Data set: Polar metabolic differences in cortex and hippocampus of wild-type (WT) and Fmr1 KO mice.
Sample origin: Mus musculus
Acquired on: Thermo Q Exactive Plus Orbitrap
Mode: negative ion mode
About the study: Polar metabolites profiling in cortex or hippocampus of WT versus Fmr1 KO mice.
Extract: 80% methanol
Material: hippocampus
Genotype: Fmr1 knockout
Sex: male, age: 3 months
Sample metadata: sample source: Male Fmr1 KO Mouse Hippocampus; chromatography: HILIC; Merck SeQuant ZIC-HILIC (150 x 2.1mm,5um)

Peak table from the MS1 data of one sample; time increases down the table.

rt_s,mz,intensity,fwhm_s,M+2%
630,372.983,7.0e4,14,-
630,371.538,5.1e5,17,-
630,276.092,1.8e5,13,-
630,538.997,7.1e4,13,-
631,519.052,7.9e5,22,-
631,545.103,3.2e5,13,-
631,213.007,9.7e4,27,-
631,535.118,7.5e4,11,-
633,254.991,2.3e5,32,-
634,243.062,2.1e5,15,-
634,141.091,7.0e4,20,-
634,201.113,7.0e4,43,-
634,665.069,6.9e5,20,-
634,475.061,3.4e5,13,-
634,501.042,1.9e5,10,-
634,520.056,1.2e5,16,-
635,332.031,4.2e5,20,-
635,549.098,1.3e5,13,-
635,402.080,1.2e5,11,-
635,132.867,8.1e4,22,-
635,201.135,7.2e4,16,-
637,304.079,2.0e5,13,-
638,352.968,4.0e5,16,-
638,87.007,3.8e5,17,-
638,457.050,2.6e5,12,-
638,118.997,1.1e5,19,-
638,341.109,9.6e4,23,-
638,643.117,9.5e4,14,-
639,613.034,2.5e5,16,-
639,374.997,1.2e5,14,-
639,332.532,7.7e4,19,-
640,132.056,6.9e5,7,-
640,76.969,6.3e5,12,-
640,145.051,5.9e5,6,-
640,148.051,3.8e5,4,-
640,91.029,3.7e5,6,-
640,130.040,3.3e5,4,-
640,157.051,3.1e5,6,-
640,122.035,3.1e5,6,-
640,120.056,3.1e5,7,-
640,134.035,2.9e5,6,-
640,121.051,2.7e5,7,-
640,105.045,2.6e5,6,-
640,163.062,2.6e5,6,-
640,92.024,2.1e5,6,-
640,149.008,1.7e5,16,-
640,136.006,1.6e5,14,-
640,201.077,1.2e5,6,-
640,137.034,8.8e4,7,-
640,213.078,7.2e4,23,-
640,225.089,6.9e4,17,-
641,354.008,5.8e5,17,-
641,209.030,3.1e5,26,-
641,338.066,1.5e5,15,-
641,871.176,1.5e5,13,-
641,281.004,1.1e5,24,-
641,259.011,7.7e4,19,-
641,707.018,7.1e4,13,-
641,428.008,6.8e4,15,-
641,337.000,1.1e5,18,-
643,273.038,5.8e5,16,-
643,214.996,9.0e4,16,-
643,374.986,8.3e4,15,-
643,355.009,1.9e5,18,-
644,567.067,1.9e5,19,-
644,143.034,1.8e5,22,-
644,152.534,1.4e5,14,-
644,99.044,1.2e5,22,-
644,965.158,1.1e5,13,-
644,520.987,1.1e5,7,-
644,80.964,1.1e5,29,-
644,190.035,8.6e4,14,-
644,427.005,5.4e5,15,-
645,304.061,2.4e5,19,-
645,187.024,2.1e5,29,-
645,333.028,1.1e5,24,-
645,89.020,1.1e5,10,-
645,274.057,7.6e4,12,-
646,505.062,9.3e4,14,-
646,296.008,8.2e4,27,-
647,120.056,2.9e5,11,-
647,93.008,1.3e5,9,-
647,709.122,1.0e5,22,-
647,176.499,7.5e4,14,-
647,272.089,3.6e5,19,-
647,668.066,2.0e5,20,-
648,83.024,6.5e5,6,-
648,145.051,5.5e5,11,-
648,122.035,4.2e5,6,-
648,136.050,3.4e5,9,-
648,163.062,3.2e5,9,-
648,175.062,2.4e5,10,-
648,92.024,2.4e5,9,-
648,150.066,2.1e5,7,-
648,123.055,2.1e5,7,-
648,82.040,1.9e5,7,-
648,108.019,1.9e5,17,-
648,95.024,1.6e5,6,-
648,189.077,1.6e5,9,-
648,474.059,1.0e5,10,-
648,296.063,7.0e4,10,-
649,228.051,8.2e4,13,-
650,236.023,7.3e5,13,-
650,244.952,5.5e5,13,-
650,165.040,4.3e5,22,-
650,87.007,3.3e5,9,-
650,633.129,3.0e5,19,-
650,156.935,2.1e5,14,-
650,246.062,1.4e5,13,-
650,211.001,1.4e5,20,-
650,322.930,1.1e5,14,-
650,779.128,9.5e4,14,-
650,667.065,4.8e5,22,-
650,226.941,4.7e5,18,-
650,669.060,2.5e5,22,18
651,306.067,6.1e5,16,-
651,148.963,4.5e5,16,-
651,338.005,2.5e5,23,-
651,308.978,2.3e5,20,-
651,338.049,1.5e5,20,-
651,329.028,9.8e4,18,-
651,611.104,1.2e5,18,-
653,687.107,2.1e5,20,-
653,443.000,1.3e5,10,-
654,589.079,2.0e5,19,-
654,246.941,1.1e5,16,-
654,917.481,8.2e4,6,-
654,420.092,7.2e4,14,-
656,76.969,6.2e5,16,-
656,115.075,3.3e5,14,-
656,324.919,9.3e4,26,-
656,206.030,9.2e4,14,-
656,343.050,8.6e4,20,-
656,554.123,8.5e4,20,-
657,87.007,6.1e5,7,-
657,293.534,2.0e5,14,-
657,359.002,1.1e5,8,-
657,951.142,8.3e4,14,-
657,302.065,1.1e5,17,-
658,157.051,2.4e5,7,-
658,259.013,1.6e5,17,-
658,237.099,1.1e5,19,-
658,107.024,1.0e5,10,-
658,198.078,9.5e4,10,-
658,146.071,8.8e4,10,-
658,116.024,7.7e4,10,-
658,216.089,7.7e4,12,-
658,228.089,7.5e4,4,-
658,100.039,6.9e4,40,-
658,398.955,6.8e4,17,-
659,247.057,4.7e5,18,-
659,276.021,1.3e5,12,-
660,85.028,5.5e5,9,-
660,88.987,5.3e5,14,-
660,482.961,3.7e5,14,-
660,113.034,9.8e4,24,-
660,137.035,8.8e4,10,-
660,190.935,7.8e4,7,-
660,119.024,7.7e4,6,-
660,158.924,7.3e4,10,-
660,229.046,3.5e5,27,-
660,442.042,1.0e5,19,-
661,87.007,7.7e5,4,-
661,180.521,2.6e5,14,-
661,264.943,1.3e5,8,-
661,504.931,9.0e4,16,-
661,917.981,8.8e4,10,-
663,76.969,6.4e5,6,-
663,191.009,3.8e5,14,-
663,782.014,2.2e5,14,-
663,372.985,1.8e5,9,-
663,191.007,1.5e5,17,-
663,362.919,9.0e4,14,-
664,463.986,5.9e5,16,15
664,168.990,4.3e5,19,-
664,282.084,1.0e5,17,-
664,678.985,1.0e5,13,-
664,406.992,9.6e4,16,-
666,360.971,1.5e5,20,-
666,885.042,1.4e5,13,-
666,441.985,1.3e5,17,-
666,463.999,1.2e5,14,-
666,189.078,1.1e5,7,-
666,149.046,1.0e5,9,-
666,93.008,1.0e5,7,-
666,114.018,7.0e4,6,-
667,336.016,5.2e5,17,3
667,145.051,4.5e5,7,-
667,83.024,4.2e5,7,-
667,148.051,3.4e5,7,-
667,92.024,2.5e5,7,-
667,134.035,2.3e5,7,-
667,136.050,2.3e5,7,-
667,82.028,2.2e5,7,-
667,131.035,2.0e5,7,-
667,107.024,1.6e5,6,-
667,162.066,1.6e5,9,-
667,123.055,1.6e5,7,-
667,621.038,1.6e5,22,-
667,107.043,1.5e5,7,-
